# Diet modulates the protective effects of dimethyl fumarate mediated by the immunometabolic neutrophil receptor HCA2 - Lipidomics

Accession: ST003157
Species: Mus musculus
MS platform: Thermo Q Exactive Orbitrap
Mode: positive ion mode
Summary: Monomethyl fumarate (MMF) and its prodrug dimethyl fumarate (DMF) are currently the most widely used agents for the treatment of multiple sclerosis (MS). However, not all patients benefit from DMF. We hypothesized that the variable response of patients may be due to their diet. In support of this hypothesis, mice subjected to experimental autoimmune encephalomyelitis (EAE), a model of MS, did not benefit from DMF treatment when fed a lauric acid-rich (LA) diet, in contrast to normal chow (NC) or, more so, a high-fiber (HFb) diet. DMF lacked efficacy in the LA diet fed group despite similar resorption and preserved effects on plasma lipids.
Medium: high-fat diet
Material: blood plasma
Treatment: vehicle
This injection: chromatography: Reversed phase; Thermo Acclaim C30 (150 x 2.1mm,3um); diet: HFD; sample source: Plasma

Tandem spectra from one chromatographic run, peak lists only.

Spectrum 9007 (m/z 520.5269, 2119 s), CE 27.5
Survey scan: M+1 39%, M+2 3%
Dominant (50-100%): 520.5298
Major (20-50%): 91.9546
Minor (5-20%): 91.9492	301.8272

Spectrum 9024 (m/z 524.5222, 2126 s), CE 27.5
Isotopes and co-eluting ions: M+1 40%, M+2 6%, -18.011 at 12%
Dominant (50-100%): 464.4661

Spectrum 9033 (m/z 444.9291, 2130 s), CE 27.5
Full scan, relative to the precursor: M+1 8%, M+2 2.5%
Dominant (50-100%): 91.9494	104.9922	235.9805	101.0876	81.0466	62.9588

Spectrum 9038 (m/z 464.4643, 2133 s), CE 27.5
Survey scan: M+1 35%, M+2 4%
Dominant (50-100%): 464.4659
Minor (5-20%): 91.9504
Trace (0-5%): 293.0807	327.9592	268.9714	282.0101	80.0971

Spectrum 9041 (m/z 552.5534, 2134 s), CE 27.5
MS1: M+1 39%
Dominant (50-100%): 492.4976
Trace (0-5%): 91.9513

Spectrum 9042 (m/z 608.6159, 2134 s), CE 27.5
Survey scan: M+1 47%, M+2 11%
Dominant (50-100%): 548.5607
Minor (5-20%): 91.9528
Trace (0-5%): 91.9473

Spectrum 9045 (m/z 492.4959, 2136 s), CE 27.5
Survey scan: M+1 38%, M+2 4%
Dominant (50-100%): 492.4974
Minor (5-20%): 91.9521
Trace (0-5%): 298.0258	182.0573	240.8149	97.0262	149.1035	101.0241	52.9472	74.9885

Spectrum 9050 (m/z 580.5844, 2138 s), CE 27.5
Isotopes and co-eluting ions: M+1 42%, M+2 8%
Dominant (50-100%): 520.5292

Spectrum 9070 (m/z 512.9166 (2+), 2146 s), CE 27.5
Dominant (50-100%): 91.9522	494.5044
Major (20-50%): 458.0966	493.6935	194.6796	84.3976	76.3606	217.2531

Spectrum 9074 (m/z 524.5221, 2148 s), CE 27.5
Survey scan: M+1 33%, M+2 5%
Dominant (50-100%): 464.4662

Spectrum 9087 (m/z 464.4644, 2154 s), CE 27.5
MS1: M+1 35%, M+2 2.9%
Dominant (50-100%): 464.4655
Trace (0-5%): 91.9538	91.9489	359.2281	391.6964	124.9410

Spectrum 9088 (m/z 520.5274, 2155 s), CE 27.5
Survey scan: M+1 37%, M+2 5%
Dominant (50-100%): 520.5289
Major (20-50%): 91.9535
Minor (5-20%): 453.1576	506.7794	387.3205	375.4518	177.0542	174.7898
